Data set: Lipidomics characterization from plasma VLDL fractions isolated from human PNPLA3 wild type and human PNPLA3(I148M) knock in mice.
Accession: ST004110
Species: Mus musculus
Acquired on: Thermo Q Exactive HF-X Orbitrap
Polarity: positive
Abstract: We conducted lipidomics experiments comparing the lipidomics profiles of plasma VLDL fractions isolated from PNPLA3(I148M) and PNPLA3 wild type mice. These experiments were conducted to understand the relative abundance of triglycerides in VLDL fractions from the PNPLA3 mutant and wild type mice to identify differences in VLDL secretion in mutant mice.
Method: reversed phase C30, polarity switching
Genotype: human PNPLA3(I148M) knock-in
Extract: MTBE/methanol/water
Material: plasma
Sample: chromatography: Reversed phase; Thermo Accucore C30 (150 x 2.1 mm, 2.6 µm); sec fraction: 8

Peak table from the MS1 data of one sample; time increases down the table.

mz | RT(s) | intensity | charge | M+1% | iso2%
311.2557 | 68 | 9.0e4 | - | - | -
251.1252 | 69 | 2.7e5 | - | - | -
313.1618 | 69 | 2.2e5 | - | - | -
329.1934 | 69 | 2.1e5 | - | - | -
331.2084 | 69 | 1.9e5 | - | - | -
235.1302 | 69 | 1.9e5 | - | - | -
255.1202 | 69 | 1.6e5 | - | - | -
323.1463 | 69 | 1.6e5 | - | - | -
289.1621 | 69 | 1.5e5 | - | - | -
598.3589 | 69 | 1.5e5 | - | - | -
244.1543 | 69 | 1.4e5 | - | - | -
250.1654 | 69 | 1.3e5 | - | - | -
329.1569 | 69 | 1.3e5 | - | - | -
376.3186 | 69 | 1.2e5 | - | - | -
228.1595 | 69 | 1.2e5 | - | - | -
337.1980 | 69 | 1.2e5 | - | - | -
263.1489 | 69 | 9.5e4 | - | - | -
230.1751 | 70 | 3.1e5 | - | - | -
265.1409 | 70 | 3.0e5 | - | - | -
295.1506 | 70 | 2.7e5 | - | - | -
259.0941 | 70 | 2.6e5 | - | - | -
283.1518 | 70 | 2.1e5 | - | - | -
510.3065 | 70 | 2.1e5 | - | - | -
325.1619 | 70 | 2.0e5 | - | - | -
256.1542 | 70 | 1.9e5 | - | - | -
222.1467 | 70 | 1.8e5 | - | - | -
554.3327 | 70 | 1.7e5 | - | - | -
301.1622 | 70 | 1.7e5 | - | - | -
311.1462 | 70 | 1.6e5 | - | - | -
216.1594 | 70 | 1.6e5 | - | - | -
307.1513 | 70 | 1.5e5 | - | - | -
267.1200 | 70 | 1.5e5 | - | - | -
299.1465 | 70 | 1.3e5 | - | - | -
363.2853 | 70 | 1.3e5 | - | - | -
515.2621 | 70 | 1.3e5 | - | - | -
260.1856 | 70 | 1.2e5 | - | - | -
238.1652 | 70 | 1.1e5 | - | - | -
234.1852 | 70 | 1.1e5 | - | - | -
225.1097 | 70 | 1.1e5 | - | - | -
351.1778 | 70 | 9.9e4 | - | - | -
374.3031 | 70 | 9.9e4 | - | - | -
275.1237 | 70 | 9.8e4 | - | - | -
227.1270 | 70 | 9.7e4 | - | - | -
254.1362 | 71 | 3.2e5 | - | - | -
293.1957 | 71 | 3.0e5 | - | - | -
210.1700 | 71 | 3.0e5 | - | - | -
266.1726 | 71 | 2.8e5 | - | - | -
243.1565 | 71 | 2.4e5 | - | - | -
225.1487 | 71 | 2.1e5 | - | - | -
309.1306 | 71 | 2.1e5 | - | - | -
466.2803 | 71 | 1.8e5 | - | - | -
471.2354 | 71 | 1.6e5 | - | - | -
240.1805 | 71 | 1.6e5 | - | - | -
258.2064 | 71 | 1.5e5 | - | - | -
267.1375 | 71 | 1.4e5 | - | - | -
466.1758 | 71 | 1.3e5 | - | - | -
275.1101 | 71 | 1.3e5 | - | - | -
358.2072 | 71 | 1.2e5 | - | - | -
206.1539 | 71 | 1.2e5 | - | - | -
286.2376 | 71 | 1.1e5 | - | - | -
327.1413 | 71 | 1.1e5 | - | - | -
389.2511 | 71 | 1.1e5 | - | - | -
286.2011 | 71 | 1.0e5 | - | - | -
616.4904 | 71 | 9.4e4 | - | - | -
253.1276 | 71 | 9.3e4 | - | - | -
422.2537 | 71 | 9.2e4 | - | - | -
296.2069 | 71 | 9.0e4 | - | - | -
427.2092 | 71 | 8.8e4 | - | - | -
252.1576 | 71 | 8.6e4 | - | - | -
203.0915 | 72 | 2.7e5 | - | - | -
365.1923 | 72 | 2.4e5 | - | - | -
318.1909 | 72 | 2.4e5 | - | - | -
280.2119 | 72 | 2.3e5 | - | - | -
297.1307 | 72 | 2.2e5 | - | - | -
287.1827 | 72 | 2.1e5 | - | - | -
280.1757 | 72 | 2.0e5 | - | - | -
269.1725 | 72 | 2.0e5 | - | - | -
227.1643 | 72 | 1.9e5 | - | - | -
232.1544 | 72 | 1.8e5 | - | - | -
292.1755 | 72 | 1.7e5 | - | - | -
293.1359 | 72 | 1.6e5 | - | - | -
288.2170 | 72 | 1.6e5 | - | - | -
340.1362 | 72 | 1.6e5 | - | - | -
258.1699 | 72 | 1.4e5 | - | - | -
284.1855 | 72 | 1.4e5 | - | - | -
213.1482 | 72 | 1.3e5 | - | - | -
268.2117 | 72 | 1.3e5 | - | - | -
336.2017 | 72 | 1.3e5 | - | - | -
321.1665 | 72 | 1.3e5 | - | - | -
238.1781 | 72 | 1.2e5 | - | - | -
301.1983 | 72 | 1.2e5 | - | - | -
252.1886 | 72 | 1.2e5 | - | - | -
327.1778 | 72 | 1.2e5 | - | - | -
206.1176 | 72 | 1.1e5 | - | - | -
290.1961 | 72 | 1.1e5 | - | - | -
308.2067 | 72 | 1.1e5 | - | - | -
221.1751 | 72 | 1.1e5 | - | - | -
282.2275 | 72 | 9.1e4 | - | - | -
323.1825 | 72 | 8.8e4 | - | - | -
281.1738 | 73 | 3.3e5 | - | - | -
310.2223 | 73 | 3.3e5 | - | - | -
252.2169 | 73 | 3.2e5 | - | - | -
315.0836 | 73 | 2.8e5 | - | - | -
442.3378 | 73 | 2.0e5 | - | - | -
293.1720 | 73 | 1.9e5 | - | - | -
216.1958 | 73 | 1.9e5 | - | - | -
279.1571 | 73 | 1.7e5 | - | - | -
265.2012 | 73 | 1.6e5 | - | - | -
311.1831 | 73 | 1.5e5 | - | - | -
297.1672 | 73 | 1.5e5 | - | - | -
272.1854 | 73 | 1.5e5 | - | - | -
246.1700 | 73 | 1.3e5 | - | - | -
309.2271 | 73 | 1.3e5 | - | - | -
212.1645 | 73 | 1.3e5 | - | - | -
296.2431 | 73 | 1.3e5 | - | - | -
239.1639 | 73 | 1.3e5 | - | - | -
291.1566 | 73 | 1.1e5 | - | - | -
260.1493 | 73 | 1.0e5 | - | - | -
249.1701 | 73 | 1.0e5 | - | - | -
272.1549 | 73 | 9.2e4 | - | - | -
293.1087 | 73 | 2.7e5 | - | - | -
285.1671 | 73 | 2.6e5 | - | - | -
251.1641 | 73 | 2.6e5 | - | - | -
256.1907 | 73 | 1.9e5 | - | - | -
257.1721 | 73 | 1.8e5 | - | - | -
266.1963 | 73 | 1.7e5 | - | - | -
304.1753 | 73 | 1.7e5 | - | - | -
238.2012 | 73 | 1.4e5 | - | - | -
220.1697 | 73 | 1.4e5 | - | - | -
384.2956 | 73 | 1.2e5 | - | - | -
271.2266 | 73 | 1.2e5 | - | - | -
304.2118 | 73 | 1.0e5 | - | - | -
306.1910 | 73 | 1.0e5 | - | - | -
235.1695 | 73 | 1.0e5 | - | - | -
297.2040 | 73 | 9.9e4 | - | - | -
232.2060 | 73 | 9.7e4 | - | - | -
324.2381 | 73 | 9.5e4 | - | - | -
237.1479 | 73 | 9.2e4 | - | - | -
346.2224 | 73 | 8.9e4 | - | - | -
221.1538 | 73 | 8.6e4 | - | - | -
218.1904 | 74 | 2.1e5 | - | - | -
302.1959 | 74 | 1.5e5 | - | - | -
235.1906 | 74 | 1.3e5 | - | - | -
223.1692 | 74 | 1.3e5 | - | - | -
272.2220 | 74 | 1.2e5 | - | - | -
263.1621 | 74 | 1.1e5 | - | - | -
267.1948 | 74 | 9.8e4 | - | - | -
307.1880 | 75 | 1.2e5 | - | - | -
211.1691 | 75 | 1.1e5 | - | - | -
362.2171 | 75 | 8.8e4 | - | - | -
306.2903 | 76 | 1.6e5 | - | - | -
253.1789 | 76 | 1.4e5 | - | - | -
241.1795 | 76 | 1.2e5 | - | - | -
320.2068 | 76 | 1.1e5 | - | - | -
357.9560 | 76 | 1.1e5 | - | - | -
378.2123 | 76 | 1.0e5 | - | - | -
302.2329 | 76 | 9.1e4 | - | - | -
229.1992 | 77 | 1.9e5 | - | - | -
500.3793 | 77 | 1.6e5 | - | - | -
211.1096 | 77 | 9.9e4 | - | - | -
237.1849 | 78 | 1.3e5 | - | - | -
255.1952 | 78 | 1.2e5 | - | - | -
310.2352 | 79 | 1.7e5 | - | - | -
312.1797 | 79 | 1.2e5 | - | - | -
309.2040 | 79 | 1.1e5 | - | - | -
393.2859 | 80 | 2.3e5 | - | - | -
376.2592 | 80 | 1.5e5 | - | - | -
558.4220 | 80 | 9.5e4 | - | - | -
436.3170 | 80 | 8.9e4 | - | - | -
277.1427 | 81 | 3.1e5 | - | - | -
343.2090 | 81 | 1.8e5 | - | - | -
340.2113 | 81 | 1.4e5 | - | - | -
242.2114 | 81 | 1.2e5 | - | - | -
318.2276 | 81 | 1.1e5 | - | - | -
277.2012 | 82 | 1.8e5 | - | - | -
321.2271 | 82 | 1.1e5 | - | - | -
375.3581 | 83 | 1.3e5 | - | - | -
239.1407 | 83 | 8.9e4 | - | - | -
323.2195 | 83 | 8.5e4 | - | - | -
294.2638 | 83 | 1.1e5 | - | - | -
270.2064 | 84 | 1.7e5 | - | - | -
388.1752 | 84 | 1.1e5 | - | - | -
227.2006 | 84 | 1.1e5 | - | - | -
453.1632 | 84 | 1.0e5 | - | - | -
293.2096 | 84 | 8.5e4 | - | - | -
261.0659 | 85 | 2.9e5 | - | - | -
403.1864 | 85 | 2.2e5 | - | - | -
201.0083 | 85 | 1.8e5 | - | - | -
256.0867 | 85 | 1.5e5 | - | - | -
210.0874 | 85 | 8.4e4 | - | - | -
228.0076 | 86 | 3.3e5 | - | - | -
224.0117 | 86 | 2.3e5 | - | - | -
205.1449 | 86 | 2.1e5 | - | - | -
226.1299 | 86 | 1.9e5 | - | - | -
223.9885 | 86 | 1.8e5 | - | - | -
267.1815 | 86 | 1.7e5 | - | - | -
228.1456 | 86 | 1.2e5 | - | - | -
222.1348 | 86 | 1.2e5 | - | - | -
230.1242 | 86 | 1.1e5 | - | - | -
266.2229 | 86 | 1.0e5 | - | - | -
